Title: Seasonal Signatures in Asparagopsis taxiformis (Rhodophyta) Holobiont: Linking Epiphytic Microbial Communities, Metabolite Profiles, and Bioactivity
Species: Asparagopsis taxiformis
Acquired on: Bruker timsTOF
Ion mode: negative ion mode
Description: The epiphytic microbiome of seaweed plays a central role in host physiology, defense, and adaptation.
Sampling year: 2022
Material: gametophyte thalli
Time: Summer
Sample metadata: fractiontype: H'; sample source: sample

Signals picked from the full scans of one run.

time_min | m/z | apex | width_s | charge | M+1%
6.07 | 530.550 | 3.0e3 | 5 | - | -
6.09 | 456.833 | 3.3e3 | 6 | - | -
6.09 | 370.716 | 2.9e3 | 5 | - | -
6.11 | 237.117 | 3.6e3 | 7 | - | -
6.11 | 531.877 | 3.4e3 | 7 | - | -
6.11 | 666.611 | 2.6e3 | 5 | - | -
6.11 | 218.931 | 2.1e3 | 6 | - | -
6.11 | 393.024 | 1.6e3 | 7 | - | -
6.11 | 209.155 | 1.4e3 | 6 | - | -
6.13 | 660.618 | 3.1e3 | 5 | - | -
6.15 | 547.732 | 2.9e3 | 6 | - | -
6.15 | 541.738 | 2.6e3 | 4 | - | -
6.15 | 602.236 | 1.8e3 | 6 | - | -
6.18 | 277.181 | 2.5e3 | 6 | - | -
6.20 | 286.740 | 1.6e3 | 7 | - | -
6.22 | 316.745 | 4.1e3 | 5 | - | -
6.22 | 322.739 | 3.1e3 | 5 | - | -
6.22 | 184.864 | 1.4e3 | 12 | - | -
6.27 | 582.209 | 2.0e3 | 5 | - | -
6.31 | 694.578 | 3.5e3 | 6 | - | -
6.31 | 432.798 | 3.1e3 | 5 | - | -
6.31 | 241.218 | 2.2e3 | 29 | - | -
6.31 | 428.802 | 2.1e3 | 5 | - | -
6.33 | 380.763 | 4.0e3 | 6 | - | -
6.33 | 250.754 | 3.6e3 | 13 | - | -
6.33 | 252.752 | 3.5e3 | 12 | - | -
6.33 | 522.551 | 3.2e3 | 4 | - | -
6.33 | 524.549 | 3.1e3 | 5 | - | -
6.33 | 710.515 | 2.9e3 | 4 | - | -
6.33 | 714.512 | 2.8e3 | 4 | - | -
6.33 | 744.523 | 2.2e3 | 4 | - | -
6.33 | 585.158 | 1.4e3 | 5 | - | -
6.34 | 458.638 | 2.6e3 | 5 | - | -
6.34 | 454.642 | 2.6e3 | 4 | - | -
6.34 | 742.524 | 2.3e3 | 4 | - | -
6.34 | 449.231 | 2.0e3 | 6 | - | -
6.36 | 660.240 | 2.7e3 | 6 | - | -
6.36 | 668.591 | 2.5e3 | 4 | - | -
6.36 | 223.029 | 2.3e3 | 4 | - | -
6.36 | 666.593 | 2.3e3 | 4 | - | -
6.36 | 260.195 | 2.1e3 | 39 | - | -
6.36 | 144.965 | 1.8e3 | 65 | - | -
6.38 | 598.204 | 2.8e3 | 8 | - | -
6.38 | 415.115 | 1.8e3 | 10 | - | -
6.40 | 644.247 | 1.7e3 | 7 | - | -
6.41 | 359.816 | 3.3e3 | 8 | - | -
6.41 | 351.219 | 3.0e3 | 5 | - | -
6.41 | 597.157 | 1.9e3 | 7 | - | -
6.43 | 493.181 | 1.5e3 | 6 | - | -
6.43 | 495.180 | 1.4e3 | 5 | - | -
6.45 | 647.329 | 3.2e3 | 6 | - | -
6.46 | 283.156 | 2.9e3 | 5 | - | -
6.46 | 435.178 | 2.2e3 | 6 | - | -
6.46 | 400.869 | 1.1e3 | 15 | - | -
6.48 | 583.650 | 2.8e3 | 4 | - | -
6.48 | 575.659 | 2.4e3 | 4 | - | -
6.48 | 256.982 | 2.3e3 | 4 | - | -
6.50 | 403.151 | 4.1e3 | 8 | - | -
6.50 | 162.960 | 1.5e3 | 28 | - | -
6.50 | 630.188 | 1.2e3 | 11 | - | -
6.54 | 180.827 | 1.8e3 | 115 | - | -
6.55 | 586.240 | 1.9e3 | 5 | - | -
6.55 | 445.126 | 1.3e3 | 8 | - | -
6.57 | 629.183 | 3.9e3 | 18 | - | -
6.57 | 349.971 | 3.4e3 | 7 | - | -
6.57 | 347.973 | 3.3e3 | 7 | - | -
6.57 | 185.155 | 3.2e3 | 8 | - | -
6.57 | 697.701 | 2.5e3 | 5 | - | -
6.57 | 487.291 | 2.1e3 | 8 | - | -
6.59 | 522.745 | 4.0e3 | 7 | - | -
6.59 | 520.747 | 3.8e3 | 6 | - | -
6.59 | 271.228 | 3.6e3 | 9 | - | -
6.59 | 762.505 | 3.1e3 | 7 | - | -
6.59 | 362.910 | 3.1e3 | 6 | - | -
6.59 | 218.930 | 2.9e3 | 8 | - | -
6.59 | 760.507 | 2.7e3 | 8 | - | -
6.59 | 220.928 | 2.6e3 | 5 | - | -
6.59 | 764.502 | 2.2e3 | 8 | - | -
6.59 | 524.743 | 1.8e3 | 4 | - | -
6.61 | 825.121 | 1.4e3 | 6 | - | -
6.65 | 771.340 | 4.1e3 | 5 | - | -
6.65 | 115.040 | 2.5e3 | 6 | - | -
6.65 | 371.073 | 2.3e3 | 5 | - | -
6.65 | 513.078 | 2.0e3 | 5 | - | -
6.65 | 787.107 | 2.0e3 | 16 | - | -
6.65 | 467.090 | 1.3e3 | 5 | - | -
6.67 | 336.814 | 2.3e3 | 6 | - | -
6.67 | 236.106 | 1.3e3 | 11 | - | -
6.69 | 214.835 | 3.3e3 | 11 | - | -
6.69 | 218.831 | 3.0e3 | 12 | - | -
6.69 | 334.816 | 2.7e3 | 8 | - | -
6.69 | 631.199 | 2.1e3 | 26 | - | -
6.69 | 240.752 | 1.6e3 | 10 | - | -
6.71 | 840.416 | 3.0e3 | 10 | - | -
6.74 | 598.241 | 3.5e3 | 9 | 1 | 41
6.74 | 727.712 | 2.7e3 | 5 | - | -
6.76 | 586.240 | 1.8e3 | 4 | - | -
6.76 | 312.915 | 1.3e3 | 12 | - | -
6.77 | 842.415 | 3.6e3 | 10 | - | -
6.77 | 844.412 | 2.6e3 | 9 | - | -
6.77 | 838.418 | 1.9e3 | 9 | - | -
6.81 | 269.213 | 3.2e3 | 19 | - | -
6.83 | 497.730 | 4.0e3 | 6 | - | -
6.85 | 499.729 | 3.8e3 | 5 | - | -
6.85 | 471.142 | 1.5e3 | 7 | - | -
6.93 | 565.360 | 3.8e3 | 9 | - | -
6.95 | 633.216 | 3.3e3 | 9 | - | -
6.95 | 737.473 | 2.7e3 | 5 | - | -
6.97 | 424.737 | 2.9e3 | 7 | - | -
6.97 | 422.739 | 2.9e3 | 6 | - | -
6.99 | 507.258 | 3.7e3 | 7 | - | -
6.99 | 249.186 | 3.1e3 | 6 | - | -
6.99 | 531.281 | 2.3e3 | 5 | - | -
6.99 | 515.783 | 2.1e3 | 13 | - | -
6.99 | 144.965 | 1.5e3 | 26 | - | -
7.02 | 665.182 | 3.3e3 | 12 | - | -
7.03 | 329.271 | 2.6e3 | 8 | - | -
7.07 | 681.214 | 3.8e3 | 25 | 1 | 41
7.09 | 839.137 | 3.9e3 | 18 | 1 | 39
7.09 | 228.813 | 3.2e3 | 141 | - | -
7.11 | 801.122 | 2.9e3 | 5 | - | -
7.11 | 861.144 | 2.5e3 | 6 | - | -
7.15 | 491.323 | 2.2e3 | 5 | - | -
7.21 | 441.253 | 3.5e3 | 6 | - | -
7.21 | 443.209 | 2.9e3 | 5 | - | -
7.21 | 117.929 | 1.7e3 | 94 | - | -
7.21 | 235.134 | 1.5e3 | 5 | - | -
7.23 | 351.218 | 4.1e3 | 6 | - | -
7.23 | 197.155 | 3.9e3 | 6 | - | -
7.23 | 385.021 | 2.5e3 | 5 | - | -
7.23 | 511.291 | 2.3e3 | 5 | - | -
7.23 | 471.252 | 1.9e3 | 6 | - | -
7.23 | 385.259 | 1.7e3 | 6 | - | -
7.23 | 659.230 | 1.4e3 | 8 | - | -
7.25 | 319.232 | 2.5e3 | 11 | - | -
7.25 | 645.215 | 2.1e3 | 10 | - | -
7.25 | 288.227 | 2.0e3 | 50 | - | -
7.27 | 705.236 | 3.6e3 | 11 | - | -
7.27 | 357.135 | 1.8e3 | 5 | - | -
7.29 | 538.183 | 3.2e3 | 5 | - | -
7.29 | 230.811 | 3.2e3 | 139 | - | -
7.29 | 488.295 | 2.2e3 | 8 | - | -
7.29 | 509.274 | 1.8e3 | 5 | - | -
7.30 | 353.216 | 2.1e3 | 10 | - | -
7.32 | 648.153 | 1.2e3 | 8 | - | -
7.34 | 593.354 | 3.5e3 | 9 | 1 | 34
7.34 | 629.175 | 1.3e3 | 9 | - | -
7.38 | 647.150 | 4.0e3 | 13 | - | -
7.38 | 533.334 | 3.7e3 | 11 | - | -
7.38 | 843.088 | 3.1e3 | 27 | - | -
7.38 | 805.072 | 2.5e3 | 6 | - | -
7.38 | 353.233 | 2.4e3 | 14 | - | -
7.38 | 865.093 | 2.3e3 | 5 | - | -
7.38 | 529.799 | 2.2e3 | 9 | - | -
7.38 | 637.242 | 1.7e3 | 6 | - | -
7.38 | 709.168 | 1.6e3 | 8 | - | -
7.38 | 669.132 | 1.5e3 | 7 | - | -
7.38 | 649.146 | 1.5e3 | 9 | - | -
7.45 | 507.256 | 3.8e3 | 5 | - | -
7.45 | 653.301 | 3.7e3 | 5 | - | -
7.45 | 841.153 | 2.5e3 | 12 | - | -
7.45 | 214.835 | 1.3e3 | 9 | - | -
7.47 | 253.093 | 2.5e3 | 9 | - | -
7.49 | 401.307 | 2.4e3 | 5 | - | -
7.51 | 683.230 | 3.3e3 | 19 | - | -
7.51 | 559.290 | 3.3e3 | 6 | - | -
7.51 | 301.218 | 2.5e3 | 6 | - | -
7.51 | 845.098 | 1.3e3 | 5 | - | -
7.53 | 607.191 | 3.7e3 | 9 | - | -
7.53 | 756.255 | 2.5e3 | 13 | - | -
7.53 | 443.143 | 1.3e3 | 18 | - | -
7.55 | 513.307 | 3.1e3 | 8 | - | -
7.55 | 573.328 | 2.1e3 | 7 | - | -
7.55 | 731.251 | 1.5e3 | 11 | - | -
7.58 | 913.174 | 2.3e3 | 15 | - | -
7.58 | 267.233 | 1.4e3 | 5 | - | -
7.60 | 853.153 | 2.8e3 | 13 | - | -
7.62 | 511.290 | 4.1e3 | 6 | - | -
7.62 | 535.313 | 3.9e3 | 6 | - | -
7.62 | 695.231 | 3.7e3 | 15 | 1 | 37
7.62 | 717.213 | 1.9e3 | 13 | - | -
7.62 | 144.965 | 1.4e3 | 18 | - | -
7.62 | 709.186 | 1.3e3 | 9 | - | -
7.65 | 253.218 | 3.3e3 | 7 | - | -
7.65 | 417.211 | 1.9e3 | 8 | - | -
7.65 | 741.237 | 1.4e3 | 11 | - | -
7.67 | 313.239 | 3.2e3 | 6 | - | -
7.69 | 459.313 | 3.6e3 | 5 | - | -
7.69 | 597.306 | 2.7e3 | 5 | - | -
7.69 | 433.298 | 2.2e3 | 4 | - | -
7.69 | 807.111 | 1.6e3 | 4 | - | -
7.70 | 845.101 | 1.4e3 | 10 | - | -
7.70 | 294.904 | 1.3e3 | 9 | - | -
7.72 | 543.814 | 2.7e3 | 14 | - | -
7.72 | 314.235 | 1.9e3 | 7 | - | -
7.76 | 469.285 | 3.4e3 | 4 | - | -
7.78 | 537.328 | 3.8e3 | 7 | - | -
7.78 | 513.310 | 2.5e3 | 5 | - | -
7.80 | 631.254 | 2.4e3 | 16 | - | -
7.81 | 263.166 | 3.3e3 | 5 | - | -
7.81 | 471.757 | 2.7e3 | 15 | - | -
7.81 | 735.158 | 1.6e3 | 8 | - | -
7.81 | 893.080 | 1.2e3 | 6 | - | -
7.83 | 697.247 | 3.8e3 | 15 | 1 | 35
7.83 | 453.188 | 3.5e3 | 9 | - | -
7.83 | 585.329 | 3.4e3 | 7 | - | -
7.83 | 561.306 | 3.0e3 | 5 | - | -
7.83 | 303.234 | 2.4e3 | 5 | - | -
7.83 | 673.246 | 2.4e3 | 7 | - | -
7.83 | 758.271 | 2.2e3 | 12 | - | -
7.83 | 629.256 | 2.2e3 | 9 | - | -
7.83 | 571.233 | 1.9e3 | 5 | - | -
7.83 | 721.164 | 1.9e3 | 11 | - | -
7.83 | 569.234 | 1.7e3 | 8 | - | -
7.83 | 743.251 | 1.6e3 | 12 | - | -
7.83 | 423.289 | 1.6e3 | 6 | - | -
7.83 | 745.187 | 1.5e3 | 7 | - | -
7.83 | 299.260 | 1.5e3 | 6 | - | -
7.83 | 194.893 | 1.4e3 | 9 | - | -
7.86 | 917.125 | 4.0e3 | 15 | 1 | 39
7.86 | 367.261 | 3.8e3 | 6 | - | -
7.86 | 447.139 | 3.7e3 | 5 | - | -
7.86 | 492.293 | 2.7e3 | 8 | - | -
7.86 | 719.230 | 1.8e3 | 11 | - | -
7.88 | 571.268 | 1.6e3 | 9 | - | -
7.91 | 391.250 | 2.9e3 | 5 | - | -
7.91 | 573.267 | 1.6e3 | 10 | - | -
7.95 | 415.323 | 4.1e3 | 5 | - | -
7.95 | 689.242 | 3.1e3 | 9 | - | -
7.97 | 451.284 | 3.9e3 | 7 | - | -
7.97 | 186.927 | 3.0e3 | 6 | - | -
7.97 | 915.190 | 2.4e3 | 7 | - | -
7.97 | 855.168 | 1.8e3 | 9 | - | -
8.02 | 595.309 | 1.9e3 | 13 | - | -
8.02 | 863.051 | 1.8e3 | 12 | - | -
8.05 | 629.273 | 4.1e3 | 8 | - | -
8.05 | 485.773 | 3.9e3 | 18 | - | -
8.05 | 503.286 | 3.4e3 | 6 | - | -
8.05 | 861.055 | 3.1e3 | 10 | - | -
8.05 | 595.333 | 2.8e3 | 9 | - | -
8.05 | 557.831 | 2.6e3 | 10 | - | -
8.05 | 921.075 | 2.2e3 | 12 | - | -
8.05 | 144.965 | 1.6e3 | 26 | - | -
8.07 | 549.282 | 2.4e3 | 13 | - | -
8.10 | 507.313 | 2.2e3 | 7 | - | -
8.10 | 383.175 | 1.9e3 | 10 | - | -
8.10 | 236.106 | 1.6e3 | 40 | - | -
8.13 | 393.265 | 4.0e3 | 6 | - | -
8.13 | 506.309 | 4.0e3 | 7 | - | -
8.13 | 367.164 | 1.6e3 | 14 | - | -
8.19 | 859.119 | 2.6e3 | 13 | - | -
8.19 | 919.139 | 2.4e3 | 13 | - | -
8.19 | 747.202 | 1.8e3 | 10 | - | -
8.19 | 497.341 | 1.2e3 | 10 | - | -
8.19 | 126.922 | 1.2e3 | 8 | - | -
8.21 | 451.207 | 2.8e3 | 10 | - | -
8.21 | 453.205 | 2.6e3 | 10 | - | -
8.21 | 513.226 | 1.3e3 | 6 | - | -
8.23 | 184.864 | 2.7e3 | 51 | - | -
8.23 | 194.893 | 2.1e3 | 34 | - | -
8.29 | 645.251 | 2.5e3 | 7 | - | -
8.29 | 221.155 | 1.5e3 | 27 | - | -
8.32 | 311.260 | 3.1e3 | 9 | - | -
8.32 | 571.249 | 1.5e3 | 7 | - | -
8.35 | 571.845 | 2.4e3 | 16 | - | -
8.37 | 443.142 | 1.9e3 | 38 | - | -
8.37 | 493.389 | 1.3e3 | 10 | - | -
8.37 | 345.283 | 1.2e3 | 9 | - | -
8.39 | 761.298 | 3.2e3 | 7 | - | -
8.39 | 701.275 | 1.9e3 | 8 | - | -
8.39 | 188.939 | 1.7e3 | 21 | - | -
8.39 | 535.173 | 1.4e3 | 8 | - | -
8.44 | 499.788 | 3.2e3 | 19 | - | -
8.44 | 589.359 | 2.8e3 | 10 | - | -
8.46 | 565.355 | 2.6e3 | 14 | - | -
8.48 | 715.292 | 1.8e3 | 5 | - | -
8.48 | 188.906 | 1.5e3 | 28 | - | -
8.50 | 737.195 | 4.0e3 | 7 | - | -
8.50 | 361.260 | 1.8e3 | 8 | - | -
8.53 | 345.301 | 1.9e3 | 9 | - | -
8.55 | 521.154 | 3.8e3 | 10 | - | -
8.55 | 457.328 | 2.3e3 | 7 | - | -
8.61 | 341.307 | 4.0e3 | 7 | - | -
8.64 | 585.861 | 2.4e3 | 14 | - | -
8.66 | 388.307 | 4.0e3 | 6 | - | -
8.66 | 144.965 | 1.5e3 | 62 | - | -
8.69 | 513.804 | 3.6e3 | 12 | - | -
8.69 | 731.028 | 1.7e3 | 10 | - | -
8.69 | 623.366 | 1.6e3 | 6 | - | -
8.69 | 695.052 | 1.5e3 | 8 | - | -
8.75 | 581.311 | 3.8e3 | 7 | - | -
8.78 | 665.376 | 3.5e3 | 10 | - | -
8.78 | 581.198 | 1.6e3 | 13 | - | -
8.78 | 403.289 | 1.6e3 | 7 | - | -
8.78 | 365.219 | 1.6e3 | 12 | - | -
8.81 | 283.264 | 3.9e3 | 14 | - | -
8.87 | 428.339 | 3.9e3 | 7 | - | -
8.87 | 386.291 | 3.6e3 | 10 | - | -
8.87 | 350.307 | 3.5e3 | 17 | - | -
8.90 | 429.247 | 1.9e3 | 52 | - | -
8.93 | 467.232 | 3.4e3 | 77 | - | -
8.93 | 725.213 | 3.3e3 | 19 | 1 | 46
8.93 | 599.876 | 2.6e3 | 12 | - | -
8.93 | 507.369 | 2.2e3 | 15 | - | -
8.93 | 339.327 | 1.5e3 | 18 | - | -
8.95 | 463.327 | 1.5e3 | 14 | - | -
8.98 | 896.541 | 3.8e3 | 7 | - | -
8.98 | 527.819 | 3.4e3 | 19 | - | -
8.98 | 621.404 | 3.2e3 | 8 | - | -
9.01 | 527.243 | 3.3e3 | 8 | - | -
9.01 | 511.228 | 2.8e3 | 10 | - | -
9.01 | 733.042 | 2.6e3 | 10 | - | -
9.01 | 677.274 | 2.4e3 | 28 | - | -
9.01 | 513.227 | 2.3e3 | 8 | - | -
9.01 | 373.203 | 2.2e3 | 7 | - | -
9.01 | 285.263 | 1.8e3 | 28 | - | -
9.01 | 367.162 | 1.4e3 | 14 | - | -
9.04 | 525.244 | 3.5e3 | 10 | - | -
9.04 | 477.431 | 2.9e3 | 12 | - | -
9.04 | 531.418 | 2.2e3 | 15 | - | -
9.04 | 697.066 | 2.0e3 | 10 | - | -
9.06 | 739.229 | 3.2e3 | 14 | - | -
9.06 | 437.310 | 1.7e3 | 7 | - | -
9.06 | 221.155 | 1.5e3 | 14 | - | -
9.06 | 425.184 | 1.1e3 | 12 | - | -
9.09 | 411.170 | 2.0e3 | 33 | - | -
9.15 | 353.306 | 3.8e3 | 13 | - | -
9.15 | 489.190 | 1.9e3 | 60 | - | -
9.18 | 755.641 | 4.0e3 | 9 | - | -
9.18 | 503.359 | 4.0e3 | 7 | - | -
9.18 | 613.892 | 1.9e3 | 9 | - | -
9.18 | 493.389 | 1.7e3 | 44 | - | -
9.22 | 186.926 | 3.9e3 | 13 | - | -
9.22 | 603.186 | 2.6e3 | 25 | - | -
9.22 | 678.278 | 1.7e3 | 15 | - | -
9.22 | 391.021 | 1.7e3 | 16 | - | -
9.22 | 405.037 | 1.6e3 | 22 | - | -
9.22 | 523.357 | 1.6e3 | 11 | - | -
9.22 | 114.934 | 1.3e3 | 25 | - | -
9.22 | 343.268 | 1.2e3 | 16 | - | -
9.22 | 419.151 | 1.2e3 | 16 | - | -
9.25 | 384.276 | 3.9e3 | 6 | - | -
9.25 | 682.333 | 2.1e3 | 51 | - | -
9.25 | 605.181 | 1.1e3 | 13 | - | -
9.28 | 541.835 | 4.0e3 | 20 | - | -
9.28 | 476.276 | 3.6e3 | 25 | - | -
9.28 | 555.209 | 2.9e3 | 11 | - | -
9.28 | 496.282 | 2.8e3 | 28 | 1 | 53
9.28 | 556.301 | 1.9e3 | 28 | - | -
9.28 | 487.191 | 1.8e3 | 39 | - | -
9.28 | 447.238 | 1.6e3 | 44 | - | -
9.28 | 305.003 | 1.3e3 | 13 | - | -
9.31 | 469.287 | 2.9e3 | 55 | - | -
9.31 | 290.776 | 2.7e3 | 76 | - | -
9.31 | 456.271 | 1.4e3 | 23 | - | -
9.34 | 497.340 | 2.9e3 | 68 | - | -
9.34 | 677.282 | 1.5e3 | 12 | - | -
9.37 | 415.162 | 3.7e3 | 18 | - | -
9.37 | 620.482 | 2.6e3 | 7 | - | -
9.37 | 529.463 | 2.0e3 | 64 | - | -
9.37 | 483.325 | 1.4e3 | 50 | - | -
9.37 | 619.198 | 1.3e3 | 14 | - | -
9.40 | 617.202 | 2.2e3 | 23 | - | -
9.43 | 637.431 | 4.0e3 | 11 | - | -
9.43 | 477.361 | 2.3e3 | 9 | - | -
9.43 | 403.307 | 1.8e3 | 9 | - | -
9.43 | 631.218 | 1.3e3 | 16 | - | -
9.45 | 429.178 | 3.6e3 | 18 | - | -
9.45 | 517.427 | 3.5e3 | 18 | 1 | 37
9.45 | 337.236 | 2.3e3 | 11 | - | -
9.45 | 535.178 | 1.6e3 | 58 | - | -
9.48 | 455.271 | 3.2e3 | 39 | - | -
9.48 | 555.133 | 2.6e3 | 7 | - | -
9.48 | 563.164 | 2.2e3 | 7 | - | -
9.48 | 605.470 | 1.8e3 | 9 | - | -
9.51 | 588.431 | 2.0e3 | 7 | - | -
9.54 | 507.388 | 3.9e3 | 9 | - | -
9.54 | 545.235 | 2.6e3 | 8 | - | -
9.58 | 652.288 | 3.4e3 | 11 | - | -
9.58 | 445.192 | 2.7e3 | 9 | - | -
9.58 | 297.280 | 2.3e3 | 8 | - | -
9.61 | 488.258 | 2.0e3 | 9 | - | -
9.64 | 731.354 | 1.7e3 | 7 | - | -
9.64 | 734.310 | 1.6e3 | 9 | - | -
9.64 | 443.143 | 1.5e3 | 7 | - | -
9.67 | 602.446 | 3.9e3 | 9 | - | -
9.67 | 328.287 | 3.4e3 | 12 | - | -
9.67 | 443.194 | 2.4e3 | 25 | - | -
9.67 | 579.390 | 1.8e3 | 7 | - | -
9.72 | 625.560 | 3.5e3 | 10 | - | -
9.75 | 561.200 | 3.2e3 | 10 | - | -
9.75 | 637.433 | 3.0e3 | 25 | - | -
9.75 | 651.449 | 2.6e3 | 25 | - | -
9.78 | 453.395 | 2.4e3 | 23 | - | -
9.78 | 587.242 | 2.1e3 | 27 | - | -
9.78 | 557.250 | 1.8e3 | 9 | - | -
9.80 | 617.272 | 3.0e3 | 12 | 1 | 46
9.83 | 619.408 | 4.1e3 | 7 | - | -
9.83 | 633.422 | 3.8e3 | 9 | - | -
9.83 | 602.482 | 3.0e3 | 10 | - | -
